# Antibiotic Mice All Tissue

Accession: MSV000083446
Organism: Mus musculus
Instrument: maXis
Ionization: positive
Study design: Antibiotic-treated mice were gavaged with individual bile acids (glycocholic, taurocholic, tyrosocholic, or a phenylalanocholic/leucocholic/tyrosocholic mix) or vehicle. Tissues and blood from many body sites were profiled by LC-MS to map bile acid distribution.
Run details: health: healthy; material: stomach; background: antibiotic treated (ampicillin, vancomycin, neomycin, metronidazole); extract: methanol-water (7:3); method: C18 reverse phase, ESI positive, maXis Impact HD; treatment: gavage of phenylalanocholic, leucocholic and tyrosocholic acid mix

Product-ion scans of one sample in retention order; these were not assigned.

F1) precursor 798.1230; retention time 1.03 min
112.0494[0.03]
115.0527[0.04]
160.0753[1.00]
161.0780[0.19]
163.0572[0.05]
177.1001[0.13]
182.0835[0.04]
258.1184[0.04]
274.0593[0.04]
622.0310[0.08]
623.0232[0.05]

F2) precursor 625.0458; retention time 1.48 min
393.9737[0.03]
415.9666[0.02]
455.9852[0.03]
475.9930[0.03]
477.9890[0.06]
540.0073[0.16]
541.0126[0.03]
558.0150[0.06]
622.0303[1.00]
623.0319[0.27]

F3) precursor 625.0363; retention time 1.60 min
393.9729[0.03]
455.9901[0.04]
475.9938[0.03]
477.9883[0.06]
540.0065[0.13]
541.0077[0.03]
558.0143[0.04]
622.0288[1.00]
623.0330[0.26]

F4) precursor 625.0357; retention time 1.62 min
289.9414[0.02]
331.9529[0.02]
393.9705[0.05]
413.9794[0.02]
415.9707[0.03]
455.9894[0.04]
475.9977[0.03]
477.9940[0.07]
540.0062[0.14]
541.0079[0.05]
558.0151[0.03]
622.0286[1.00]
623.0284[0.27]

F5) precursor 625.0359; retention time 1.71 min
289.9450[0.02]
413.9763[0.02]
415.9685[0.03]
455.9915[0.03]
475.9965[0.04]
477.9930[0.08]
540.0075[0.13]
541.0066[0.02]
558.0220[0.03]
622.0318[1.00]
623.0335[0.27]

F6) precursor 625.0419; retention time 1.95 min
331.9572[0.02]
351.9608[0.02]
393.9705[0.04]
415.9714[0.03]
455.9839[0.03]
475.9933[0.04]
477.9896[0.06]
540.0065[0.16]
541.0072[0.04]
558.0133[0.05]
622.0273[1.00]
623.0303[0.25]

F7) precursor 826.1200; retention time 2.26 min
146.0616[0.03]
188.0694[0.45]
189.0735[0.05]
190.0735[0.02]
205.0981[0.23]
206.0997[0.03]
621.9639[0.07]
622.0286[1.00]
623.0337[0.12]
624.0331[0.03]

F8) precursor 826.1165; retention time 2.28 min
146.0556[0.02]
159.0894[0.03]
188.0708[0.58]
189.0735[0.09]
205.0973[0.23]
206.0973[0.02]
622.0297[1.00]
623.0350[0.14]

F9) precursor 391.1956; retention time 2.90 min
86.0971[0.06]
120.0811[0.06]
129.1005[0.06]
136.0616[1.00]
137.0607[0.09]
167.0795[0.05]
172.0856[0.06]
175.1218[0.05]
178.0676[0.08]
232.0848[0.05]
243.0850[0.07]
244.1245[0.14]
341.1180[0.09]
359.1253[0.10]

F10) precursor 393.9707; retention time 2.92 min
84.0796[0.05]
129.1029[0.09]
136.0617[1.00]
137.0624[0.09]
147.0771[0.04]
148.0627[0.04]
178.0686[0.07]
187.1426[0.06]
198.1108[0.04]
226.1535[0.07]
243.0870[0.12]
330.0577[0.05]
341.1213[0.09]
359.1338[0.04]

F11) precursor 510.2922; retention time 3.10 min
84.0797[0.08]
110.0728[0.09]
129.1011[0.10]
157.0997[0.16]
157.1312[0.05]
183.1519[0.13]
185.0919[0.07]
195.0827[0.06]
211.1469[0.13]
213.0927[0.08]
213.1229[1.00]
214.1294[0.07]
227.1012[0.13]
300.1654[0.07]

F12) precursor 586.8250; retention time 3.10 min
129.0962[0.11]
130.1014[0.06]
147.1134[0.18]
159.0830[0.05]
173.0855[0.06]
185.0972[0.05]
201.1167[0.06]
226.1538[0.17]
236.1135[0.05]
243.1358[0.05]
244.1659[1.00]
245.1716[0.13]
246.0871[0.06]
426.2322[0.08]

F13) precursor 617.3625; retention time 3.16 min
102.0486[0.40]
110.0702[0.89]
129.1020[0.42]
136.0822[0.42]
157.0932[0.39]
159.0861[0.39]
203.0724[0.38]
231.0478[0.39]
258.1035[0.41]
269.1234[0.47]
475.9941[0.39]
477.9789[0.39]
540.0167[1.00]
603.2954[0.44]

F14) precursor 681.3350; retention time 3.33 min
136.0760[0.18]
183.1484[0.22]
211.1414[0.25]
226.1530[0.09]
233.0918[0.09]
251.1003[0.21]
279.0987[0.64]
280.0975[0.08]
300.1931[0.10]
344.1792[1.00]
345.1812[0.15]
542.2918[0.14]
542.7914[0.08]
681.3258[0.13]

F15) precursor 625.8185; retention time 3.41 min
102.0561[0.03]
129.1019[0.13]
240.1319[0.02]
477.9788[0.03]
541.0146[0.03]
622.0325[0.59]
623.0336[1.00]
624.0373[0.21]

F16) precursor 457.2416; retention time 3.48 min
120.0799[0.34]
129.1004[0.43]
136.0746[0.29]
147.0439[0.36]
159.1123[0.44]
186.1252[0.26]
216.1353[0.21]
220.0971[0.52]
229.1537[1.00]
230.1579[0.37]
291.1669[0.20]
308.1948[0.22]
309.1987[0.18]
454.2350[0.21]

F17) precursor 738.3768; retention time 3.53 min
147.0753[0.15]
159.0589[0.07]
211.1459[0.19]
212.1371[0.07]
245.1153[0.07]
245.1350[0.08]
249.1588[0.23]
277.1565[0.35]
278.1560[0.13]
344.1783[1.00]
345.1819[0.09]
392.1817[0.24]
413.1973[0.09]
568.2817[0.07]

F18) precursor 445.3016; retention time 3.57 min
86.0963[0.37]
120.0807[0.09]
127.0885[0.09]
132.1003[0.21]
143.1211[0.09]
173.1321[0.09]
185.1654[1.00]
187.1457[0.31]
213.1613[0.16]
214.1605[0.09]
215.1350[0.22]
233.1489[0.46]
243.1370[0.22]
314.2063[0.10]

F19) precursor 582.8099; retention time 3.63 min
86.0942[0.31]
110.0712[0.24]
120.0825[0.20]
129.1047[0.18]
137.0774[0.12]
147.1162[0.11]
155.0790[0.23]
169.0965[0.18]
185.1645[1.00]
187.1439[0.37]
213.1606[0.40]
215.1393[0.16]
405.2009[0.12]
558.0120[0.21]

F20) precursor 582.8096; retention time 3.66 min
86.0968[0.17]
102.0523[0.12]
130.0473[0.12]
136.0796[0.12]
141.1029[0.12]
147.0773[0.15]
185.1626[1.00]
186.1618[0.11]
187.1429[0.45]
201.1239[0.11]
211.1487[0.12]
213.1587[0.39]
215.1367[0.13]
534.3050[0.12]

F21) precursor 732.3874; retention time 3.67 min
129.1001[0.09]
132.1031[0.08]
203.1050[0.08]
242.1490[0.08]
256.1295[0.10]
276.1319[0.14]
300.1845[0.12]
343.1987[1.00]
344.1983[0.08]
439.2392[0.09]
502.2688[0.08]
505.2288[0.15]
628.6050[0.08]
732.3879[0.16]

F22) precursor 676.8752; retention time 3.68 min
86.0950[0.10]
129.1023[0.17]
130.0479[0.27]
147.0765[1.00]
212.1023[0.18]
213.0965[0.12]
260.1600[0.51]
343.1855[0.09]
440.2218[0.13]
454.2206[0.15]
471.2521[0.25]
472.2621[0.13]
586.2811[0.12]
668.3946[0.13]

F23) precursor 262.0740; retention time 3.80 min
84.0431[0.23]
86.0038[0.13]
86.0584[0.09]
100.0375[0.06]
101.0078[0.08]
110.0609[0.09]
112.0190[0.08]
114.0340[0.06]
128.0461[0.07]
132.0630[0.10]
170.0789[1.00]
171.0831[0.19]
172.0925[0.09]
202.0519[0.06]

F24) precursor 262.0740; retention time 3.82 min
84.0411[0.11]
100.0219[0.12]
110.0611[0.09]
112.0213[0.07]
113.0048[0.06]
114.0366[0.08]
132.0097[0.12]
170.0818[1.00]
171.0857[0.09]
174.0556[0.08]
174.0913[0.06]
175.0272[0.06]
198.0677[0.07]
206.0853[0.08]

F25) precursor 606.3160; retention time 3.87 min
86.0990[0.08]
129.1007[0.08]
136.0753[0.87]
137.0792[0.09]
171.1485[0.68]
172.1521[0.16]
199.1439[1.00]
200.1501[0.10]
233.1345[0.10]
284.1384[0.09]
362.2087[0.08]
377.1846[0.09]
425.7100[0.13]
567.2794[0.18]

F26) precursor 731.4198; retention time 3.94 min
120.0840[0.32]
129.1027[0.23]
183.1544[0.51]
211.1473[0.68]
243.1105[0.58]
357.1825[0.22]
358.2133[0.24]
359.1762[0.46]
374.2099[0.29]
472.2618[0.50]
489.2957[0.21]
600.3284[0.23]
618.3379[0.32]
731.4248[1.00]

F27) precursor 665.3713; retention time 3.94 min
136.0776[0.12]
147.0779[0.24]
211.1400[0.11]
217.0825[0.11]
234.1091[0.62]
235.1142[0.13]
242.1505[0.12]
245.1297[0.17]
332.1694[0.11]
478.2364[1.00]
479.2402[0.19]
591.3142[0.11]
622.0390[0.16]
626.3316[0.16]

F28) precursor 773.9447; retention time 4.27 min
126.0202[0.03]
337.2491[0.03]
355.2621[0.03]
462.2657[0.21]
463.2679[0.06]
480.2765[1.00]
481.2797[0.31]
482.2784[0.08]
498.2863[0.24]
499.2900[0.08]
500.2893[0.02]
516.2976[0.09]
517.3018[0.03]

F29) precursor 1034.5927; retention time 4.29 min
126.0218[0.03]
462.2663[0.21]
463.2683[0.06]
480.2770[1.00]
481.2803[0.31]
482.2791[0.09]
483.2807[0.02]
498.2872[0.25]
499.2914[0.08]
500.2890[0.02]
516.2978[0.08]
517.3019[0.03]
1031.5898[0.09]
1032.5957[0.06]

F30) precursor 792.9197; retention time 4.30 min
98.0602[0.04]
126.0213[0.05]
207.0688[0.03]
236.0910[0.04]
355.2662[0.04]
450.2599[0.04]
462.2721[0.28]
463.2681[0.10]
480.2760[1.00]
481.2772[0.19]
498.2823[0.26]
500.2214[0.07]
516.2956[0.08]
538.2857[0.10]
